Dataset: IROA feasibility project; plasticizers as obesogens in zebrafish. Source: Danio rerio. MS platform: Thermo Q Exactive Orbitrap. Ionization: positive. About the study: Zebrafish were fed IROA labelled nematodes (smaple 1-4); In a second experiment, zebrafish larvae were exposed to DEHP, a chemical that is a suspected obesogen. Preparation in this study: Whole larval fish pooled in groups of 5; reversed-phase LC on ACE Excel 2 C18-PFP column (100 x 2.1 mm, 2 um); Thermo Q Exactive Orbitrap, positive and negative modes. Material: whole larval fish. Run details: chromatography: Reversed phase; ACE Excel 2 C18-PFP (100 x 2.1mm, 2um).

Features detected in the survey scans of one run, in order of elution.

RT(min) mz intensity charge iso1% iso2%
3.38 123.044 9.2e4 - - -
3.38 125.069 5.5e4 - - -
3.38 210.083 1.7e5 - - -
3.38 129.064 1.0e5 - - -
3.38 272.053 6.4e4 - - -
3.38 153.064 4.5e4 - - -
3.38 136.076 2.7e5 1 9 -
3.38 187.098 1.7e5 - - -
3.38 204.063 7.5e4 1 13 -
3.39 184.086 3.7e4 - - -
3.40 79.520 8.5e4 - - -
3.42 113.023 5.4e4 - - -
3.43 88.076 1.1e5 - - -
3.46 166.073 6.4e4 - - -
3.55 202.033 9.3e4 - - -
3.55 159.535 7.2e4 2 13 -
3.56 148.026 1.6e5 - - -
3.56 130.017 6.9e4 - - -
3.56 226.057 5.2e4 - - -
3.56 139.022 3.8e4 - - -
3.57 181.060 1.4e5 - - -
3.57 182.068 6.8e4 - - -
3.59 164.092 4.7e4 - - -
3.59 169.047 1.6e5 1 7 -
3.59 101.059 1.1e5 - - -
3.59 131.534 5.6e4 - - -
3.60 147.065 1.0e5 1 7 -
3.61 122.528 5.4e4 - - -
3.62 102.535 3.6e4 - - -
3.64 186.616 7.2e4 - - -
3.67 127.989 5.3e4 - - -
3.70 88.076 9.7e4 1 7 -
3.72 148.019 7.8e4 - - -
3.77 81.014 5.6e4 - - -
3.77 224.110 4.2e4 - - -
3.78 90.976 1.1e5 - - -
3.79 232.128 7.8e4 - - -
3.80 136.041 5.9e4 - - -
3.80 159.044 5.6e4 2 19 -
3.82 204.133 1.1e5 - - -
3.89 79.520 8.0e4 - - -
3.90 192.159 3.6e4 - - -
3.99 139.087 6.3e4 - - -
4.00 145.000 5.4e4 - - -
4.01 79.520 8.0e4 - - -
4.02 204.133 7.1e4 - - -
4.06 129.020 5.8e4 - - -
4.15 99.044 7.8e4 1 8 -
4.15 139.037 5.6e4 - - -
4.17 79.520 8.0e4 - - -
4.19 151.096 1.3e5 1 7 -
4.19 90.976 9.7e4 - - -
4.21 90.976 9.8e4 - - -
4.28 141.978 1.2e5 - - -
4.33 90.976 9.4e4 - - -
4.35 88.076 9.2e4 - - -
4.36 81.014 5.0e4 - - -
4.37 116.966 1.6e5 - - -
4.41 79.520 8.1e4 - - -
4.45 203.139 3.8e4 - - -
4.47 88.076 1.0e5 - - -
4.51 139.087 3.7e4 - - -
4.58 140.982 7.5e4 - - -
4.73 88.076 1.0e5 - - -
4.76 90.976 1.1e5 - - -
4.76 88.525 1.0e5 - - -
4.76 138.986 9.5e4 - - -
4.80 140.995 3.6e4 - - -
4.84 125.002 5.9e4 - - -
4.84 79.520 7.9e4 - - -
4.86 167.977 1.0e5 - - -
4.87 160.973 4.5e4 - - -
4.88 204.122 1.7e5 - - -
4.88 146.029 5.7e4 - - -
4.92 126.998 5.0e4 - - -
4.94 100.112 5.4e4 - - -
4.95 134.986 3.8e4 - - -
5.03 88.076 8.8e4 1 7 -
5.03 97.008 4.5e4 - - -
5.04 143.054 3.8e4 - - -
5.06 137.987 1.2e5 - - -
5.06 81.014 5.0e4 - - -
5.10 81.014 3.9e4 - - -
5.11 99.003 8.0e4 - - -
5.13 79.520 7.7e4 - - -
5.13 106.992 5.7e4 - - -
5.15 163.964 4.8e4 - - -
5.15 120.981 1.8e5 - - -
5.23 105.003 5.6e4 - - -
5.29 189.123 6.3e4 1 10 -
5.30 164.531 1.4e5 - - -
5.30 236.077 8.0e4 - - -
5.30 155.526 4.2e4 - - -
5.31 176.040 2.0e5 2 12 -
5.31 167.034 7.1e4 - - -
5.31 90.976 1.0e5 - - -
5.31 102.518 4.5e4 - - -
5.32 276.070 8.2e4 - - -
5.36 88.076 9.5e4 - - -
5.36 166.986 7.8e4 - - -
5.37 200.972 6.8e4 - - -
5.37 190.002 5.3e4 - - -
5.38 151.994 3.6e4 - - -
5.40 92.010 3.6e4 - - -
5.42 161.969 9.6e4 - - -
5.43 203.138 5.7e4 - - -
5.44 90.976 9.7e4 - - -
5.49 81.014 5.3e4 - - -
5.52 88.076 9.7e4 - - -
5.57 90.020 7.6e4 - - -
5.61 174.053 3.9e4 - - -
5.62 82.537 9.1e4 - - -
5.64 107.033 4.3e4 - - -
5.64 184.985 2.4e5 - - -
5.66 90.976 1.0e5 - - -
5.67 186.980 9.6e4 - - -
5.69 82.537 2.2e5 - - -
5.69 81.014 6.1e4 - - -
5.70 79.520 9.4e4 - - -
5.70 104.523 5.8e4 - - -
5.70 90.550 4.8e4 - - -
5.78 211.002 6.6e4 - - -
5.78 83.022 2.7e5 - - -
5.79 126.027 5.8e4 - - -
5.80 90.550 4.3e4 - - -
5.80 129.052 3.8e4 - - -
5.83 82.022 3.9e4 - - -
5.84 83.022 2.4e5 - - -
5.84 90.976 1.0e5 - - -
5.87 122.547 3.9e4 - - -
5.88 88.521 6.5e4 - - -
5.88 176.013 3.6e4 - - -
5.94 134.045 1.3e5 - - -
5.95 83.037 5.3e4 - - -
5.96 82.022 3.8e4 - - -
5.98 83.022 1.6e5 - - -
5.98 83.037 5.7e4 - - -
5.98 82.022 4.0e4 - - -
6.00 77.999 3.6e4 - - -
6.01 189.123 1.9e5 1 12 -
6.01 90.503 5.4e4 - - -
6.01 208.628 3.9e4 2 21 -
6.02 224.127 5.3e4 1 15 -
6.02 210.062 4.2e4 - - -
6.02 229.469 4.0e4 3 43 -
6.03 90.550 4.9e4 - - -
6.03 208.047 1.5e5 - - -
6.03 209.054 6.3e4 - - -
6.04 202.179 2.0e5 1 11 -
6.05 115.039 3.9e4 - - -
6.06 83.037 6.0e4 - - -
6.07 274.090 4.3e4 - - -
6.08 252.108 8.9e4 1 10 -
6.08 157.083 1.5e5 1 8 -
6.08 163.026 8.0e4 2 16 -
6.08 307.043 9.5e4 1 13 -
6.08 138.043 7.8e4 - - -
6.08 353.039 4.3e4 - - -
6.08 408.149 4.0e4 - - -
6.09 174.534 5.2e4 - - -
6.09 258.480 3.0e5 3 34 -
6.14 124.076 7.9e4 - - -
6.14 266.657 7.2e4 2 21 -
6.14 119.001 9.1e4 - - -
6.14 223.802 6.6e4 3 36 -
6.15 122.547 4.4e4 - - -
6.15 83.037 6.9e4 - - -
6.16 131.974 6.5e4 - - -
6.17 125.059 1.8e5 1 8 -
6.17 143.070 6.5e4 - - -
6.17 161.081 5.4e4 - - -
6.17 77.999 4.9e4 - - -
6.17 318.054 4.5e4 2 36 -
6.18 183.063 1.7e5 1 9 -
6.18 129.536 1.0e5 - - -
6.18 126.027 3.9e4 - - -
6.19 90.548 6.5e4 - - -
6.20 271.152 5.3e4 - - -
6.20 180.136 4.0e4 2 27 -
6.20 239.102 1.5e5 1 12 -
6.21 173.129 4.8e4 - - -
6.21 195.110 7.3e4 - - -
6.21 156.102 7.0e4 - - -
6.23 306.081 1.2e5 1 11 -
6.24 85.076 7.1e4 - - -
6.25 83.536 8.6e4 - - -
6.25 90.549 6.2e4 - - -
6.25 141.071 4.7e4 - - -
6.26 143.040 1.4e5 - - -
6.26 138.091 5.0e4 - - -
6.26 99.526 3.9e4 - - -
6.26 265.650 3.6e4 - - -
6.26 155.079 2.5e5 - - -
6.26 84.081 7.4e4 - - -
6.27 125.097 2.3e5 - - -
6.27 109.074 2.2e5 - - -
6.27 137.069 1.5e5 - - -
6.27 186.956 1.3e5 - - -
6.27 173.103 1.1e5 - - -
6.27 256.057 7.0e4 - - -
6.27 113.069 6.4e4 - - -
6.27 170.100 6.1e4 - - -
6.27 162.002 5.5e4 - - -
6.27 163.997 3.9e4 - - -
6.27 99.505 3.8e4 - - -
6.27 97.074 3.7e4 - - -
6.27 194.088 2.1e5 - - -
6.27 149.059 9.9e4 1 7 -
6.27 190.993 7.9e4 - - -
6.27 131.049 7.8e4 - - -
6.27 103.054 7.3e4 - - -
6.27 164.994 6.9e4 - - -
6.27 161.003 6.8e4 - - -
6.27 108.518 4.9e4 - - -
6.27 250.039 3.7e4 - - -
6.27 188.068 7.4e4 - - -
6.27 75.055 6.1e4 - - -
6.27 97.029 6.0e4 - - -
6.27 108.536 5.4e4 - - -
6.27 99.557 3.8e4 - - -
6.28 132.004 8.5e4 - - -
6.28 87.004 5.6e4 - - -
6.28 76.039 5.2e4 - - -
6.29 131.081 2.6e5 - - -
6.29 129.066 9.7e4 - - -
6.29 133.097 4.2e4 - - -
6.29 102.055 8.3e4 - - -
6.30 118.123 1.9e5 - - -
6.30 191.138 6.0e4 - - -
6.30 90.548 6.6e4 - - -
6.31 108.081 4.6e4 - - -
6.33 83.037 7.2e4 - - -
6.33 83.022 6.3e4 - - -
6.33 253.118 6.3e4 1 15 31
6.34 309.166 5.0e4 2 25 -
6.34 173.078 4.1e4 - - -
6.35 77.999 6.1e4 - - -
6.36 275.074 2.1e5 1 11 -
6.36 83.536 9.5e4 - - -
6.36 253.093 4.6e4 - - -
6.37 228.133 5.7e4 - - -
6.37 191.138 3.6e4 - - -
6.38 83.022 5.3e4 - - -
6.38 172.120 3.7e4 - - -
6.40 290.084 7.5e4 - - -
6.40 212.091 4.4e4 - - -
6.41 269.112 4.4e4 - - -
6.41 83.536 9.8e4 - - -
6.41 323.068 4.3e4 2 36 -
6.43 252.074 1.5e5 2 23 -
6.43 113.060 1.8e5 - - -
6.43 216.133 4.9e4 - - -
6.44 89.507 1.2e5 - - -
6.45 97.514 1.3e5 - - -
6.49 219.134 6.6e4 1 12 -
6.49 370.244 5.9e4 1 21 -
6.49 241.104 4.7e4 - - -
6.49 185.626 2.4e5 2 18 -
6.50 219.125 2.3e5 - - -
6.50 123.080 1.5e5 - - -
6.50 212.110 1.1e5 1 19 -
6.51 83.536 9.1e4 - - -
6.51 189.123 4.6e4 - - -
6.52 239.102 1.2e5 1 12 -
6.52 112.050 1.1e5 - - -
6.52 83.037 7.1e4 - - -
6.52 70.514 4.4e4 - - -
6.53 313.515 1.0e5 3 45 -
6.53 220.647 6.8e4 2 29 -
6.53 267.133 6.2e4 1 15 -
6.54 228.133 4.6e4 - - -
6.54 150.091 4.0e4 - - -
6.54 87.092 6.0e4 - - -
6.54 267.155 3.9e4 2 36 -
6.55 241.103 3.7e4 - - -
6.56 77.999 7.6e4 - - -
6.57 140.106 1.0e5 - - -
6.58 176.972 1.5e5 - - -
6.59 207.639 1.6e5 2 18 -
6.60 294.145 3.7e4 - - -
6.60 287.076 5.3e4 2 25 -
6.61 112.050 1.0e5 - - -
6.61 271.081 4.5e4 - - -
6.61 159.112 9.0e4 - - -
6.61 98.536 7.2e4 - - -
6.61 110.044 5.6e4 - - -
6.61 117.048 3.8e4 - - -
6.62 220.118 1.4e5 1 11 -
6.62 201.043 1.1e5 - - -
6.62 119.551 7.1e4 - - -
6.62 118.030 5.5e4 - - -
6.62 139.562 5.3e4 - - -
6.62 111.060 4.7e4 - - -
6.62 228.133 3.8e4 - - -
6.62 108.043 3.8e4 - - -
6.62 145.070 3.7e4 - - -
6.62 128.556 3.6e4 - - -
6.62 182.052 1.1e5 2 19 -
6.62 115.075 7.7e4 - - -
6.62 117.055 7.4e4 - - -
6.62 197.078 4.2e4 - - -
6.63 170.544 2.1e5 2 14 -
6.63 265.079 1.2e5 1 13 -
6.63 243.097 8.1e4 - - -
6.63 216.099 6.4e4 - - -
6.63 161.539 3.9e4 - - -
6.63 124.087 1.4e5 - - -
6.63 246.144 4.9e4 - - -
6.64 77.999 6.4e4 - - -
6.64 205.154 3.7e4 - - -
6.64 166.122 7.2e4 - - -
6.65 240.179 2.6e5 1 11 -
6.65 212.149 9.8e4 - - -
6.65 90.521 8.3e4 - - -
6.65 83.037 7.3e4 - - -
6.65 126.043 5.0e4 - - -
6.65 134.044 2.7e5 1 5 -
6.65 179.128 1.4e5 2 18 -
6.66 232.128 2.1e5 - - -
6.66 222.644 1.2e5 2 25 -
6.66 224.110 1.0e5 - - -
6.67 339.192 2.4e5 3 52 -
6.67 90.548 7.7e4 - - -
6.68 210.062 1.7e5 - - -
6.69 154.026 3.8e4 - - -
6.69 299.082 5.2e4 2 27 -
6.70 111.092 3.6e4 - - -
6.70 236.110 1.8e5 1 17 -
6.71 291.083 4.2e4 - - -
6.71 250.093 7.2e4 - - -
6.72 218.138 9.1e4 1 14 -
6.72 100.076 4.3e4 - - -
6.72 87.004 3.9e4 - - -
6.73 316.671 5.8e4 2 50 -
6.74 110.522 7.3e4 - - -
6.74 171.065 4.9e4 - - -
6.74 112.050 4.9e4 - - -
6.74 189.076 4.2e4 - - -
6.75 234.123 8.3e4 1 14 -
6.76 85.076 1.1e5 - - -
6.77 236.110 2.4e5 1 15 -
6.77 152.107 4.4e4 - - -
6.77 70.514 4.2e4 - - -
6.77 243.125 4.0e4 - - -
6.77 203.138 4.8e4 - - -
6.78 247.167 1.1e5 1 12 -
6.78 77.999 5.8e4 - - -
6.78 128.118 4.5e4 - - -
6.78 283.086 2.7e5 2 26 -
6.79 186.149 5.2e4 - - -
6.80 159.065 7.5e4 - - -
6.81 260.159 1.2e5 - - -
6.81 240.105 2.0e5 1 16 -
6.81 247.120 4.2e4 - - -
6.81 239.099 3.9e4 - - -
6.82 189.123 1.3e5 - - -
6.82 180.159 5.7e4 - - -
6.82 152.128 3.7e4 - - -
6.83 201.073 4.1e4 - - -
6.84 215.655 4.7e4 2 34 -
6.84 187.094 6.3e4 - - -
6.85 165.112 9.7e4 - - -
6.85 90.521 7.8e4 - - -
6.85 90.503 8.1e4 - - -
6.85 170.117 7.0e4 - - -
6.86 99.014 1.2e5 - - -
6.86 296.843 6.8e4 3 48 -
6.87 124.112 9.3e4 1 9 -
6.87 83.536 8.9e4 - - -
6.87 90.548 7.9e4 - - -
6.87 211.094 6.7e4 - - -
6.87 83.517 4.5e4 - - -
6.87 274.140 7.3e4 - - -
6.87 180.102 4.3e4 - - -
6.87 266.121 3.9e4 - - -
6.88 232.128 2.1e5 - - -
6.88 224.110 9.0e4 - - -
6.88 77.999 6.4e4 - - -
6.89 70.514 4.5e4 - - -
6.90 122.528 4.1e4 - - -
6.90 129.055 1.1e5 - - -
6.90 175.613 4.3e4 - - -
6.91 219.711 5.6e4 - - -
6.92 210.112 1.2e5 1 15 -
6.93 124.037 5.0e4 - - -
6.93 237.084 4.8e4 - - -
6.93 572.147 4.3e4 1 19 -
6.93 305.550 4.0e4 - - -
6.94 183.099 5.4e4 - - -
6.94 143.106 3.8e4 - - -
6.94 90.521 8.8e4 - - -
6.94 83.037 7.1e4 - - -
6.95 260.074 2.2e5 1 9 -
6.95 295.128 1.2e5 1 16 -
6.95 168.042 9.8e4 - - -
6.95 159.037 3.6e4 - - -
6.97 556.154 4.4e4 1 31 -
6.97 166.086 4.3e4 - - -
6.97 156.966 6.1e4 - - -
6.99 77.999 6.0e4 - - -
